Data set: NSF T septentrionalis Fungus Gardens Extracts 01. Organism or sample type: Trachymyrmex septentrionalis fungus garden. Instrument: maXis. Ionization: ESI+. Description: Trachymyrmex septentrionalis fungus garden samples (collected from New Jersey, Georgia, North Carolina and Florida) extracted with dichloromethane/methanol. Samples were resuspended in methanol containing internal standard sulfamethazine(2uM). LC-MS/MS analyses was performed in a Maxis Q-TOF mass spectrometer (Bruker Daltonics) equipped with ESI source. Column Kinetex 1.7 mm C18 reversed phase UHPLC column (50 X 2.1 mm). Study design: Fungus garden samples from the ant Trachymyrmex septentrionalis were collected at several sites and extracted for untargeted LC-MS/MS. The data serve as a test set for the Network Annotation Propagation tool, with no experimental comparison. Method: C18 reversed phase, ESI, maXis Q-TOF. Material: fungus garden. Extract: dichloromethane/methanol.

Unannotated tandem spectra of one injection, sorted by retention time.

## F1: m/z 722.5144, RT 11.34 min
strong (>30%): 495.263 551.328 552.331 607.388 608.393 685.436
medium (5-30%): 439.207 496.267 553.335 609.405 663.456 664.458 719.428 720.430
weak (<5%): 497.269 610.410 665.451 665.487

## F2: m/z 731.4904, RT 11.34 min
strong (>30%): 495.260 551.322 607.388 686.434 687.440 688.433 728.560 729.546
medium (5-30%): 184.076 301.160 384.328 470.355 474.363 495.402 498.379 552.327 608.413 608.945 609.396 647.420 666.448 729.357

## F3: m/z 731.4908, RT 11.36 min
strong (>30%): 474.375 551.331 607.387 608.393 686.434 687.438 688.453
medium (5-30%): 299.071 447.383 453.233 475.305 496.278 553.862 612.461 625.094 640.603 648.422 664.459 692.903 706.439 728.542 729.541

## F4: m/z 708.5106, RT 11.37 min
strong (>30%): 362.340 474.372 495.270 496.267 551.327 552.331 607.395 663.450 705.492
medium (5-30%): 189.078 325.203 364.269 397.187 470.331 597.495 608.396 639.512 664.452 665.476 705.421 706.458 706.550

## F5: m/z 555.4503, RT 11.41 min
strong (>30%): 555.451
medium (5-30%): 194.102 218.158 224.065 231.135 261.121 274.156 336.321 355.074 370.344 377.314 401.282 402.281 415.290 416.292 499.437 513.402 515.423 552.425 553.446 553.513
weak (<5%): 417.290

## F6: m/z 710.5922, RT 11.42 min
strong (>30%): 474.376 708.539 710.586
medium (5-30%): 236.149 263.123 275.205 328.269 362.344 363.355 364.355 407.308 428.336 440.205 472.365 473.360 475.379 551.331 571.293 593.374 607.386 664.457 697.440

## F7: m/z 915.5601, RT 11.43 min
strong (>30%): 577.234 636.257 637.259 638.263 639.278 913.722 915.567
medium (5-30%): 224.170 333.251 422.247 430.333 489.046 531.231 578.239 591.248 592.269 635.355 641.290 838.602 912.675 913.580 913.655

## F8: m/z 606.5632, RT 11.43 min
strong (>30%): 603.496 604.496
medium (5-30%): 179.051 224.118 256.259 267.146 283.263 285.225 308.297 309.209 310.307 321.191 341.187 342.171 342.278 348.372 369.363 409.317 499.277 547.537 548.517 573.553

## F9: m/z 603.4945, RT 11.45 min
strong (>30%): 603.493
weak (<5%): 200.111 229.999 261.219 307.254 310.307 311.131 322.266 323.147 349.228 387.164 394.266 407.226 435.345 436.462 503.426 569.490 600.448 600.513 600.544 601.394 601.526

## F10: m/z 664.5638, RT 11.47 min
strong (>30%): 364.357 495.262 551.326
medium (5-30%): 301.220 362.342 365.361 382.368 439.202 496.272 501.300 552.324 553.333 607.391 661.483
weak (<5%): 173.134 308.291 359.290 439.236 497.267 662.484 662.522 662.646

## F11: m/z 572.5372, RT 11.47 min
strong (>30%): 236.237 312.327 502.494
medium (5-30%): 209.075 269.209 270.085 282.219 284.195 300.241 306.293 313.325 316.256 337.365 343.208 411.059 503.495 512.395 529.445 554.524 569.388 570.504 572.537

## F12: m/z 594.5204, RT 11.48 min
strong (>30%): 594.517
medium (5-30%): 271.115 272.115 307.263 311.321 358.306 362.340 376.320 377.322 401.260 555.458 561.448
weak (<5%): 195.121 239.062 261.229 262.254 327.337 365.368 431.353 494.494 591.325 591.363

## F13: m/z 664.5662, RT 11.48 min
strong (>30%): 364.357
medium (5-30%): 362.345 365.359 439.203 495.167 495.263 496.259 551.324 649.428 661.581
weak (<5%): 173.134 174.134 213.166 341.302 367.289 389.270 497.265 549.492 558.553 608.390 662.489 662.641

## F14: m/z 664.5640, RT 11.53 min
strong (>30%): 364.358
medium (5-30%): 203.041 204.176 247.255 264.265 290.154 317.284 327.074 365.368 379.339 380.345 381.297 495.272 501.292 513.493 581.474 649.471 661.483 661.533 662.475 662.542 662.605

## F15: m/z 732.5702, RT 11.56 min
strong (>30%): 236.145 474.378
medium (5-30%): 177.170 184.072 211.207 219.066 308.291 408.041 455.358 456.361 465.212 470.351 475.400 480.369 496.371 498.374 575.509 588.462 661.359 730.560 730.730 732.576

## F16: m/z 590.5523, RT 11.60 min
strong (>30%): 247.241 308.305 336.326 364.355
medium (5-30%): 196.061 205.124 215.044 245.112 247.201 254.242 262.234 265.024 287.124 309.302 310.312 330.276 334.300 363.313 363.344 588.488 588.535 588.613

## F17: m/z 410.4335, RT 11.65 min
strong (>30%): 410.432
medium (5-30%): 179.156 236.153 238.155 408.268 408.356 408.448

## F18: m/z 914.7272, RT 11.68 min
strong (>30%): 307.262 309.278
medium (5-30%): 310.278 397.337 555.247 582.216 910.586 911.728
weak (<5%): 293.218 308.268 311.201 337.303 348.137 538.224 587.270 614.260 616.290 631.265 632.254 883.571 912.741 914.729

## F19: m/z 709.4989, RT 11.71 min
strong (>30%): 311.294 641.508 642.517
medium (5-30%): 236.152 283.262 306.149 323.317 372.250 376.309 431.297 446.344 447.349 472.377 474.381 475.381 543.411 643.517 703.592 706.564 706.619 707.452 707.561

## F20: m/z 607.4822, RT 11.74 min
strong (>30%): 215.048 271.112
medium (5-30%): 178.129 216.048 217.046 282.282 293.223 299.066 308.283 310.309 311.304 313.236 355.286 405.334 424.321 429.341 508.486 510.365 539.399 604.579 605.394 605.474

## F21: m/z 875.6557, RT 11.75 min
strong (>30%): 875.656
medium (5-30%): 307.264 309.272 310.276
weak (<5%): 219.175 236.151 245.219 308.266 311.298 434.226 590.262 621.478 623.483 745.470 746.479 747.477 757.508 804.552 805.546 871.558 873.066 873.631

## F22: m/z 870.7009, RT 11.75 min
strong (>30%): 307.262 309.277 310.278
medium (5-30%): 308.265 591.255 592.246 804.544
weak (<5%): 219.172 239.061 287.179 289.259 291.265 294.209 353.282 358.251 455.437 475.298 531.239 590.232 745.476 805.541 870.703

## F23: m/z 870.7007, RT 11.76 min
strong (>30%): 307.262 309.280
medium (5-30%): 308.267 310.279 591.260 592.261 621.487 804.542
weak (<5%): 273.261 291.197 334.304 350.252 532.235 557.840 653.365 741.622 743.488 745.479 805.545 815.377 868.707 870.701

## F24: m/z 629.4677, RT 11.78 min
strong (>30%): 489.308 627.536 629.465
medium (5-30%): 206.163 234.973 241.241 309.290 310.313 311.324 328.260 330.270 349.154 355.065 394.320 444.293 490.318 499.364 503.419 610.453 626.536 627.443 627.574

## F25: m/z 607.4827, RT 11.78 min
strong (>30%): 215.049 271.106 310.309
medium (5-30%): 188.102 203.147 233.056 254.286 258.178 272.122 282.283 286.221 289.156 307.311 308.284 372.180 406.300 490.373 564.431 588.582 605.319 605.507 605.581

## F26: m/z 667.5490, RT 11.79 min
strong (>30%): 667.549
medium (5-30%): 245.093 301.061 364.360 365.359 483.267 484.264 504.296 629.473
weak (<5%): 187.152 245.241 272.116 290.118 311.305 327.226 362.338 363.334 366.382 442.201 664.559 664.664 665.453

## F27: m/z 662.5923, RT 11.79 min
strong (>30%): 311.296 660.524
medium (5-30%): 223.111 238.172 283.261 284.267 301.058 312.299 313.294 314.303 360.320 362.342 363.336 364.353 365.352 380.340 495.269 515.286 604.542 658.520 659.597 659.646

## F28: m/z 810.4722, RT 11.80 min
strong (>30%): 810.470
medium (5-30%): 283.263 602.516 621.493 623.497 624.491 750.654 806.613 807.600 807.634
weak (<5%): 204.180 263.233 284.267 293.085 337.229 600.452 600.501 692.654 751.641 807.514 808.554 808.730

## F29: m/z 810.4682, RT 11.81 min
strong (>30%): 810.471
medium (5-30%): 283.265 623.499 685.428 750.665 751.651 806.605
weak (<5%): 234.014 268.159 284.265 376.364 446.181 566.405 578.293 601.508 624.484 746.499 747.476 806.551 807.642 808.649 808.729

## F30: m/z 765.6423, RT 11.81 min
strong (>30%): 498.379 502.406 762.613 763.618 765.644
medium (5-30%): 184.074 236.151 306.139 371.230 484.392 499.381 500.397 501.395 503.413 606.478 622.492 641.527 650.465 651.468 720.494 761.607 763.514

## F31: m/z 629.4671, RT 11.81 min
strong (>30%): 489.304 626.545 629.467
medium (5-30%): 260.158 269.991 283.261 310.308 329.265 332.291 338.338 349.264 364.354 394.800 402.245 433.237 490.314 491.331 587.434 626.458 627.496 627.521 627.570

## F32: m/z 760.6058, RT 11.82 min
strong (>30%): 498.376 758.592 760.609
medium (5-30%): 184.074 185.076 480.364 496.357 499.381 500.388 502.415 650.472 651.466 671.520 672.524 673.539
weak (<5%): 236.147 497.363 503.349 674.534 684.536 699.585 757.556

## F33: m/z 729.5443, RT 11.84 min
strong (>30%): 729.542
weak (<5%): 193.090 203.132 237.155 264.270 319.221 322.278 337.285 427.315 470.349 471.351 481.375 496.358 643.476 645.501 687.484 709.576 710.672 726.496 726.560 726.605 727.578

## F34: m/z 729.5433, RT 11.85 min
strong (>30%): 729.542
medium (5-30%): 470.340
weak (<5%): 184.076 233.172 236.152 282.283 309.273 311.294 449.293 452.335 471.351 496.365 498.378 682.747 687.441 711.538 725.603 726.587 727.457 727.528 727.586 727.653

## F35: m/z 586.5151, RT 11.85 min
strong (>30%): 304.260 305.265 332.291 586.515
medium (5-30%): 202.072 204.136 217.158 259.242 267.231 282.276 288.233 295.263 305.235 310.308 327.231 328.320 333.304 364.371 418.347 443.320 528.402 584.518

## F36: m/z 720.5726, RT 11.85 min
strong (>30%): 184.098 281.226 289.230 303.212 307.270 308.299 311.291 321.222 365.267 413.382 460.367 498.400 533.320 552.347 577.509 600.502 650.541 717.489 718.518 718.562
medium (5-30%): 292.188 402.398

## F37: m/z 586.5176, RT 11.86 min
strong (>30%): 304.259 332.296 586.513
medium (5-30%): 187.148 205.192 212.199 295.162 301.210 305.271 310.309 312.338 328.256 330.282 333.303 394.383 404.157 420.378 508.285 517.510 547.984 583.368 583.544

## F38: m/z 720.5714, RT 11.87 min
strong (>30%): 182.151 183.114 242.030 279.201 309.294 311.292 327.204 359.204 400.346 415.237 426.038 458.346 460.360 464.388 555.489 561.477 638.392 661.653 663.368 718.562 718.619 718.669

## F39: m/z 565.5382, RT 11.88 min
strong (>30%): 282.277 310.310
medium (5-30%): 168.001 283.281 311.314 334.287
weak (<5%): 184.173 235.115 269.230 301.284 309.302 312.316 327.337 333.287 337.334 415.072 460.246 525.413 563.373 563.406 563.441 563.498

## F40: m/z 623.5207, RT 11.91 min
strong (>30%): 623.521
weak (<5%): 202.159 229.098 232.176 254.277 271.103 284.294 285.266 303.227 310.306 311.295 312.295 367.353 374.149 386.338 386.370 417.155 423.348 594.510 620.422 621.368 621.615

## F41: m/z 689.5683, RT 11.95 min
strong (>30%): 689.569
medium (5-30%): 181.085 384.332 386.350 391.372 424.184 433.327 447.270 505.351 510.206 522.415 656.518 686.432 686.541 686.599 687.446 687.547
weak (<5%): 195.100 255.135 280.209 434.336 630.457

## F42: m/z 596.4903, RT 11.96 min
strong (>30%): 362.341
medium (5-30%): 179.085 245.227 261.120 263.128 264.225 280.255 281.266 310.308 313.264 342.186 362.382 363.349 364.347 369.301 376.323 464.478 481.488 494.450 594.291 594.452 594.492

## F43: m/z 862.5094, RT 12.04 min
strong (>30%): 621.486 745.479 746.485 804.552 805.554
medium (5-30%): 217.099 600.512 622.489 622.510 623.516 697.453 802.527 804.659 806.555
weak (<5%): 277.213 355.073 370.223 698.444 719.789 779.559 802.665 858.193

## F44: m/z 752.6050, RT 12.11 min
strong (>30%): 184.074 734.592 735.595 750.621
medium (5-30%): 474.379 496.363 736.604
weak (<5%): 475.388 478.354 479.353 488.388 497.360 569.456 573.479 599.493 667.475 737.592 748.616 749.625 749.691 750.433 750.720

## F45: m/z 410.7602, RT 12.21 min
strong (>30%): 319.195 337.205
medium (5-30%): 320.199 338.209 355.219
weak (<5%): 303.213 322.228 335.185

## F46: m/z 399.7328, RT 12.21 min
strong (>30%): 319.189 337.206
medium (5-30%): 195.970 213.981 219.953 231.990 241.975 242.979 250.991 259.978 288.008 293.181 296.201 311.188 313.166 353.168 355.216 379.316 381.093 391.108 393.163 394.174

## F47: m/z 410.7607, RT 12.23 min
strong (>30%): 319.193 337.204
medium (5-30%): 320.198 338.209 355.213 356.218
weak (<5%): 339.216 341.196

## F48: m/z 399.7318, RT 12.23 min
strong (>30%): 241.971 337.204
medium (5-30%): 177.087 195.968 200.138 214.914 221.904 223.965 228.976 237.168 260.979 271.043 293.178 297.152 311.197 313.195 319.194 320.190 329.198 338.204 375.157 377.111

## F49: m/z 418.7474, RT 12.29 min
strong (>30%): 319.192 333.153 335.169 337.201 345.821 351.163 353.181
medium (5-30%): 169.921 179.016 188.919 198.897 232.926 238.002 250.935 272.933 274.823 304.288 321.775 326.771 331.158 344.298 355.222

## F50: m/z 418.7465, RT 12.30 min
strong (>30%): 335.166
medium (5-30%): 178.910 215.013 216.112 229.039 250.941 273.799 285.316 298.872 303.799 319.195 331.145 332.279 333.149 337.212 339.216 339.750 363.341 365.803 375.226 384.692 397.225

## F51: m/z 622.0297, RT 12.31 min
strong (>30%): 622.026
medium (5-30%): 206.930 214.920 292.841 302.972 311.255 326.973 336.010 382.838 389.012 394.962 423.260 432.240 458.535 468.126 471.724 477.992 479.731 511.927 574.801 610.328 611.082

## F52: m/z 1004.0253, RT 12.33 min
strong (>30%): 943.995
medium (5-30%): 310.148 397.006 430.808 466.740 467.552 598.806 617.276 682.989 755.563 790.378 799.450 823.744 845.008 859.183 862.661 874.910 882.179 942.512 944.099 945.036 984.864

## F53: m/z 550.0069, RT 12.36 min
strong (>30%): 188.923 227.063 337.102 350.908 380.781 388.760 397.261 399.071 399.749 401.343 429.749 430.686 437.336 441.472 467.028 478.671 478.820 498.179 506.047 507.869 511.774 545.950

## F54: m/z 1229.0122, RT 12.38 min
strong (>30%): 1229.009
medium (5-30%): 209.974 230.887 238.870 246.899 298.900 314.870 320.911 370.905 376.205 382.048 466.759 641.627 665.279 695.070 849.079 930.884 1000.354 1101.122 1139.076 1150.117 1217.363

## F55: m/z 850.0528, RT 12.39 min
strong (>30%): 807.999 808.989
medium (5-30%): 245.922 265.909 392.156 420.091 518.764 618.689 626.687 654.052 676.585 685.706 691.558 699.882 735.986 738.537 747.660 750.910 752.290 808.157 815.558 820.425

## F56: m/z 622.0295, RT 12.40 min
strong (>30%): 622.031
medium (5-30%): 211.040 238.867 250.936 299.048 321.864 379.779 413.772 418.806 423.211 435.294 473.164 476.019 477.978 478.240 485.446 489.250 490.126 494.138 557.660 558.008 590.175

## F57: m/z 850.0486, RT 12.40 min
strong (>30%): 808.005
medium (5-30%): 248.904 249.861 286.939 320.829 340.119 398.784 449.074 483.127 528.803 630.822 642.105 645.549 654.662 662.127 677.735 681.812 686.532 699.168 809.015 835.190 836.580

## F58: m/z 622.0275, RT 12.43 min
strong (>30%): 622.031
medium (5-30%): 232.080 240.084 241.877 277.006 316.849 317.116 348.935 369.117 371.813 386.876 405.701 419.818 447.230 478.965 486.661 488.340 495.401 515.053 540.014 564.175 602.713

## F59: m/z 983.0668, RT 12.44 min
strong (>30%): 922.008 923.006
medium (5-30%): 233.102 260.892 346.168 355.072 405.026 406.231 415.004 416.968 469.775 595.703 616.807 654.551 656.801 741.667 764.160 768.319 797.242 921.400 924.039 943.990

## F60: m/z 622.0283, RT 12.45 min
strong (>30%): 558.025 622.024
medium (5-30%): 217.022 326.954 383.806 388.060 397.818 408.180 419.712 425.881 443.888 444.825 455.812 455.986 477.978 485.855 486.815 525.090 540.007 562.902 579.770 607.363

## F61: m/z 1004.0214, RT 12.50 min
strong (>30%): 943.997 944.990
medium (5-30%): 352.410 383.386 425.882 468.809 492.547 560.501 610.976 721.811 723.646 759.667 787.284 795.867 809.700 824.168 836.209 921.990 927.090 945.972 946.996 988.828

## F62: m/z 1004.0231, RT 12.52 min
strong (>30%): 943.980
medium (5-30%): 328.925 337.093 429.123 495.015 608.882 614.752 629.793 656.027 666.399 696.234 717.468 719.657 795.282 798.638 848.907 920.508 922.012 944.256 944.994 953.848 983.946

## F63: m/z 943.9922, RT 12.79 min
strong (>30%): 943.991
medium (5-30%): 324.262 386.888 525.105 530.765 544.612 544.971 555.946 585.940 595.610 622.638 642.975 658.732 673.924 706.805 719.355 737.854 749.232 764.870 800.207 871.992 922.006
